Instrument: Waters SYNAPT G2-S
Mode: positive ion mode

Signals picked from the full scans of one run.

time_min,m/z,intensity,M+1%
16.64,356.8071,3.6e2,-
16.64,309.8531,3.4e2,-
16.64,496.7186,3.4e2,-
16.64,434.7767,3.3e2,-
16.64,264.8632,2.8e2,-
16.64,454.7851,2.7e2,-
16.64,270.9041,2.6e2,-
16.64,428.7659,2.5e2,-
16.64,441.7587,2.3e2,-
16.72,425.7976,5.3e2,-
16.72,453.7844,4.9e2,-
16.72,417.7848,3.8e2,-
16.72,414.7985,3.5e2,-
16.72,437.8188,3.3e2,-
16.72,502.7345,3.3e2,-
16.72,367.8010,3.2e2,-
16.72,519.7335,2.4e2,-
16.77,392.8156,1.3e3,33
16.77,414.2667,9.0e2,23
16.77,357.8456,9.0e2,-
16.77,301.8458,8.8e2,-
16.77,396.7909,8.2e2,-
16.77,348.8871,6.6e2,-
16.77,357.8073,5.8e2,-
16.77,407.7912,5.1e2,-
16.77,386.8040,4.9e2,-
16.77,376.8559,4.3e2,-
16.77,425.7911,3.9e2,-
16.77,435.7836,3.7e2,-
16.77,470.7928,3.7e2,-
16.77,489.7408,3.3e2,-
16.77,552.7379,2.9e2,-
16.77,480.7884,2.8e2,-
16.77,484.7620,2.8e2,-
16.77,383.8469,2.3e2,-
16.83,334.8208,7.4e2,-
16.83,375.8488,5.7e2,-
16.83,330.8422,4.3e2,-
16.83,509.7497,3.8e2,-
16.83,420.7782,3.6e2,-
16.83,319.8488,3.5e2,-
16.83,305.8625,3.4e2,-
16.83,457.7657,3.4e2,-
16.83,363.8655,3.0e2,-
16.83,372.8362,2.8e2,-
16.83,409.7866,2.6e2,-
16.83,487.7663,2.5e2,-
16.83,495.7521,2.3e2,-
16.91,402.8077,9.5e2,-
16.91,429.2397,6.5e2,-
16.91,309.8644,6.5e2,-
16.91,311.8359,6.3e2,-
16.91,419.7757,5.9e2,-
16.91,418.7749,5.8e2,-
16.91,347.8553,5.4e2,-
16.91,408.8517,5.4e2,-
16.91,424.7910,5.1e2,-
16.91,560.2590,5.0e2,-
16.91,474.7720,4.8e2,-
16.91,411.7535,4.6e2,-
16.91,308.8583,4.5e2,-
16.91,267.8781,4.4e2,-
16.91,367.8407,4.3e2,-
16.91,457.7717,3.8e2,-
16.91,368.8364,3.8e2,-
16.91,546.7329,3.5e2,-
16.91,411.7939,3.4e2,-
16.91,405.8497,3.3e2,-
16.91,390.8210,3.1e2,-
16.91,424.8964,3.0e2,-
16.91,529.7269,2.6e2,-
16.91,493.7722,2.0e2,-
16.91,496.7588,1.6e2,-
16.97,552.7471,6.5e2,-
16.97,411.7604,5.6e2,-
16.97,464.7771,4.9e2,-
16.97,479.7419,4.4e2,42
16.97,462.7798,4.4e2,-
16.97,401.7966,4.3e2,-
16.97,696.2324,3.7e2,-
16.97,297.8744,3.0e2,-
16.97,375.8109,3.0e2,-
16.97,356.8015,2.8e2,-
16.97,486.7531,2.7e2,-
16.97,435.7544,2.6e2,-
16.97,467.7619,1.8e2,-
16.97,619.6912,1.6e2,-
17.05,363.8161,5.2e2,-
17.05,340.8369,4.8e2,-
17.05,395.7903,3.9e2,-
17.05,518.7366,3.3e2,-
17.05,406.7879,3.2e2,-
17.05,389.7840,2.6e2,-
17.10,329.8450,1.1e3,-
17.10,370.8387,4.2e2,-
17.10,336.8572,3.2e2,-
17.10,280.8716,2.8e2,-
17.10,414.8394,2.3e2,-
17.10,325.8688,2.1e2,-
17.18,439.7927,4.8e2,-
17.18,412.7987,4.6e2,-
17.18,462.2698,3.6e2,85
17.18,268.8789,2.9e2,-
17.18,402.7681,2.9e2,-
17.18,483.7247,2.9e2,-
17.18,445.7992,2.7e2,-
17.18,541.7518,1.7e2,-
17.24,385.8416,1.2e3,-
17.24,369.8273,7.2e2,-
17.24,552.7544,3.1e2,-
17.24,492.7730,2.9e2,-
17.24,351.7939,2.4e2,-
17.24,427.7727,2.2e2,-
17.24,475.8068,2.2e2,-
17.24,309.8479,2.2e2,-
17.24,494.7798,2.0e2,-
17.24,266.9135,1.8e2,-
17.24,475.7694,1.6e2,-
17.29,399.8018,8.5e2,-
17.29,158.9643,6.1e2,-
17.29,470.7973,5.5e2,-
17.29,341.8407,5.3e2,-
17.29,430.9130,4.9e2,-
17.29,437.8228,4.5e2,-
17.29,394.7875,4.4e2,-
17.29,554.7431,3.9e2,-
17.29,397.8033,3.6e2,-
17.29,507.7459,3.4e2,-
17.29,403.8049,3.1e2,-
17.29,553.7511,2.8e2,-
17.29,387.8407,2.7e2,-
17.29,312.8416,2.5e2,-
17.29,480.7823,2.5e2,-
17.29,399.8269,2.3e2,-
17.29,296.8699,1.9e2,-
17.29,504.7331,1.8e2,-
17.37,339.8341,9.9e2,-
17.37,468.7582,3.7e2,-
17.37,418.8787,3.0e2,-
17.37,447.7800,3.0e2,-
17.43,379.8242,7.0e2,-
17.43,357.8472,6.0e2,-
17.43,408.8244,4.8e2,-
17.43,447.8049,3.6e2,-
17.43,385.7952,3.0e2,-
17.43,324.8938,2.0e2,-
17.43,445.7795,1.8e2,-
17.43,421.8210,1.7e2,-
17.43,463.2686,1.7e2,-
17.43,414.7957,1.6e2,-
17.43,404.8052,1.6e2,-
17.43,459.7657,1.4e2,-
17.51,369.8332,1.1e3,-
17.51,385.8490,4.6e2,-
17.51,379.7883,3.9e2,-
17.51,454.7929,3.9e2,-
17.51,407.7855,3.7e2,-
17.51,319.8542,3.1e2,-
17.51,424.7816,2.2e2,-
17.51,257.8872,2.2e2,-
17.51,459.7939,1.5e2,-
17.57,367.8322,1.1e3,-
17.57,308.8715,6.4e2,-
17.57,389.8115,5.0e2,43
17.57,385.8346,4.9e2,-
17.57,340.8404,4.7e2,-
17.57,365.1031,4.6e2,-
17.57,477.7721,3.4e2,-
17.57,239.8789,2.6e2,-
17.57,323.8342,2.3e2,-
17.57,214.9152,2.0e2,-
17.57,429.2489,1.9e2,-
17.57,422.8545,1.6e2,-
17.57,569.7455,1.5e2,-
17.65,407.8223,8.9e2,-
17.65,376.8438,2.8e2,-
17.65,328.8734,2.5e2,-
17.65,413.7933,2.5e2,-
17.65,319.8182,1.8e2,-
17.65,460.8053,1.8e2,-
17.70,470.7912,3.6e2,-
17.70,348.0748,3.3e2,-
17.70,423.7950,2.3e2,-
17.70,395.7907,2.2e2,-
17.70,566.8903,2.1e2,-
17.76,267.8752,5.2e2,-
17.76,441.7883,3.3e2,-
17.76,314.8751,3.1e2,-
17.76,401.7713,2.7e2,-
17.76,241.8845,2.6e2,-
17.84,345.8533,7.7e2,-
17.84,330.8434,5.1e2,-
17.84,401.8054,5.0e2,-
17.84,296.9036,4.1e2,-
17.84,290.8538,2.9e2,-
17.84,602.7283,2.8e2,-
17.84,438.8258,2.7e2,-
17.84,435.7868,2.5e2,-
17.84,284.8787,2.3e2,-
17.84,172.8616,2.3e2,-
17.84,531.7265,1.4e2,-
17.89,399.7973,7.3e2,-
17.89,434.7797,3.7e2,-
17.89,394.7893,3.5e2,-
17.89,377.8535,3.3e2,-
17.89,477.7817,3.1e2,-
17.89,556.7233,2.1e2,-
17.89,457.7985,1.9e2,-
17.89,270.9775,1.9e2,-
17.89,319.8445,1.8e2,-
17.89,367.7998,1.8e2,-
17.89,466.7536,1.6e2,-
17.97,313.8858,4.3e2,-
17.97,371.8269,3.7e2,-
17.97,310.8708,2.8e2,-
17.97,387.8068,2.6e2,-
17.97,430.7703,2.3e2,-
17.97,541.7180,2.1e2,-
17.97,281.8626,2.0e2,-
17.97,542.7208,1.7e2,-
17.97,548.7321,1.7e2,-
17.97,283.8895,1.7e2,-
17.97,319.8262,1.4e2,-
18.03,385.8032,4.1e2,-
18.03,457.7674,3.5e2,-
18.03,304.8912,2.6e2,-
18.03,302.8179,2.2e2,-
18.03,428.7664,1.7e2,-
18.03,343.8325,1.7e2,-
18.03,337.8320,1.4e2,-
18.11,339.8298,3.5e2,-
18.11,430.2410,3.3e2,-
18.11,429.7676,2.9e2,-
18.11,537.7764,2.6e2,-
18.11,576.2312,2.6e2,-
18.11,475.7759,2.1e2,-
18.11,439.7593,1.7e2,-
18.11,468.7472,1.4e2,-
18.17,380.8275,2.9e2,-
18.17,321.8795,2.5e2,-
18.17,323.8284,2.2e2,-
18.17,359.8415,2.0e2,-
18.22,360.8845,5.5e2,-
18.22,400.8007,3.6e2,-
18.22,354.8704,3.3e2,-
18.22,415.8090,3.1e2,-
18.22,357.8043,3.1e2,-
18.22,422.8500,2.5e2,-
18.22,486.7591,2.4e2,-
18.22,382.8311,2.4e2,-
18.30,462.7763,4.2e2,-
18.30,376.8180,2.9e2,-
18.30,362.8254,2.8e2,-
18.30,477.7732,2.5e2,-
18.30,317.8193,2.1e2,-
18.30,331.8362,1.6e2,-
18.36,289.8597,3.6e2,-
18.36,234.9020,3.3e2,-
18.36,576.2374,2.4e2,-
18.36,286.8784,2.2e2,-
18.36,280.8700,2.1e2,-
18.36,439.8198,1.7e2,-
18.44,340.8429,4.4e2,-
18.44,347.8129,4.0e2,-
18.44,341.8337,3.5e2,-
18.44,314.8458,3.0e2,-
18.44,441.2971,2.9e2,-
18.44,421.7822,2.8e2,-
18.44,251.8687,2.8e2,-
18.44,431.8009,2.7e2,-
18.44,539.7204,2.4e2,-
18.44,474.7758,2.4e2,-
18.49,362.9258,5.9e2,-
18.49,335.8694,4.3e2,-
18.49,275.8904,4.3e2,-
18.49,328.8830,3.0e2,-
18.49,264.8631,2.4e2,-
18.57,296.9093,3.8e2,-
18.57,492.7793,3.5e2,-
18.57,507.7522,2.7e2,-
18.57,560.2651,2.7e2,-
18.57,501.7662,2.3e2,-
18.57,335.8244,1.9e2,-
18.57,373.8177,1.7e2,-
18.57,447.7670,1.4e2,-
18.63,447.8103,4.5e2,-
18.63,289.8561,4.1e2,-
18.63,395.7965,3.0e2,-
18.63,538.2709,2.6e2,-
18.63,554.7504,2.4e2,-
18.63,310.8658,2.3e2,-
18.63,428.0360,2.1e2,-
18.63,547.7371,2.0e2,-
18.63,489.7726,2.0e2,-
18.63,408.7933,2.0e2,-
18.63,446.7775,2.0e2,-
18.69,336.8624,3.7e2,-
18.69,365.8287,3.6e2,-
18.69,247.8910,3.2e2,-
18.69,371.8044,3.1e2,-
18.69,312.8441,2.8e2,-
18.69,401.7921,2.7e2,-
18.69,375.8123,2.3e2,-
18.69,394.7967,2.2e2,-
18.69,413.8402,1.7e2,-
18.76,269.9128,5.7e2,-
18.76,389.8129,4.0e2,-
18.76,318.8631,3.6e2,-
18.76,386.8369,2.4e2,-
18.76,370.0495,2.2e2,-
18.76,546.7227,2.0e2,-
18.82,379.8293,3.6e2,-
18.82,257.1474,3.4e2,-
18.82,246.8922,2.6e2,-
18.82,387.8064,2.5e2,-
18.82,376.8579,2.4e2,-
18.82,315.8614,2.1e2,-
18.82,402.8187,2.1e2,-
18.82,449.7800,1.7e2,-
18.82,479.7820,1.6e2,-
18.82,475.7676,1.5e2,-
18.82,432.7745,1.5e2,-
18.90,552.7544,4.8e2,-
18.90,340.8352,4.1e2,-
18.90,370.8336,3.8e2,-
18.90,538.2794,3.4e2,-
18.90,251.9011,3.3e2,-
18.90,566.8891,2.5e2,-
18.90,242.9247,2.1e2,-
18.90,377.8469,2.0e2,-
18.90,459.7955,2.0e2,-
18.90,464.7421,1.8e2,-
18.90,421.7747,1.5e2,-
18.90,541.7604,1.5e2,-
18.90,345.8210,1.4e2,-
18.96,407.8174,5.6e2,-
18.96,370.8418,3.0e2,-
18.96,445.8036,2.3e2,-
18.96,252.8769,2.1e2,-
18.96,284.8834,2.1e2,-
18.96,302.8207,1.8e2,-
19.04,387.8337,2.3e2,-
19.04,539.7479,2.0e2,-
19.09,318.8523,4.5e2,-
19.09,309.8572,4.1e2,-
19.09,302.8912,4.0e2,-
19.09,401.8105,3.4e2,-
19.09,379.8168,3.2e2,-
19.09,407.7910,3.0e2,-
19.09,332.8470,2.7e2,-
19.09,173.8700,2.0e2,-
19.09,557.7211,1.9e2,-
19.09,351.7961,1.8e2,-
19.09,317.8240,1.7e2,-
19.15,167.9167,8.4e2,-
19.15,209.9275,8.0e2,-
19.15,267.8766,6.0e2,-
19.15,437.8202,3.8e2,-
19.15,275.8858,3.8e2,-
19.15,397.7998,3.3e2,-
19.15,239.8874,2.8e2,-
19.15,447.7750,2.7e2,-
19.15,260.8869,2.6e2,-
19.15,281.8608,2.4e2,-
19.15,429.7679,2.2e2,-
19.15,334.8307,1.8e2,-
19.15,441.7843,1.7e2,-
19.15,463.7708,1.7e2,-
19.15,546.7334,1.6e2,-
19.23,269.8754,4.6e2,-
19.23,391.8122,4.3e2,-
19.23,297.8326,3.5e2,-
19.23,462.7765,2.7e2,-
19.23,422.8572,2.4e2,-
19.23,346.8478,1.8e2,-
19.23,431.8033,1.7e2,-
19.23,390.8157,1.6e2,-
19.28,335.8632,9.3e2,-
19.28,217.8624,4.8e2,-
19.28,411.8038,4.5e2,-
19.28,301.8517,3.7e2,-
19.28,467.7891,2.7e2,-
19.28,418.8756,2.6e2,-
19.28,191.9335,2.3e2,-
19.28,394.7967,2.3e2,-
19.28,602.7216,1.8e2,-
19.28,246.8606,1.7e2,-
19.36,311.8369,7.2e2,-
19.36,295.8708,6.1e2,-
19.36,386.8453,4.8e2,-
19.36,412.7635,3.9e2,-
19.36,375.8523,3.3e2,-
19.36,474.7734,3.0e2,-
19.36,537.7811,2.7e2,-
19.36,402.7985,2.3e2,-
19.36,412.8051,2.2e2,-
19.36,399.8321,2.0e2,-
19.36,441.7955,2.0e2,-
19.36,294.8942,1.7e2,-
19.36,505.8122,1.3e2,-
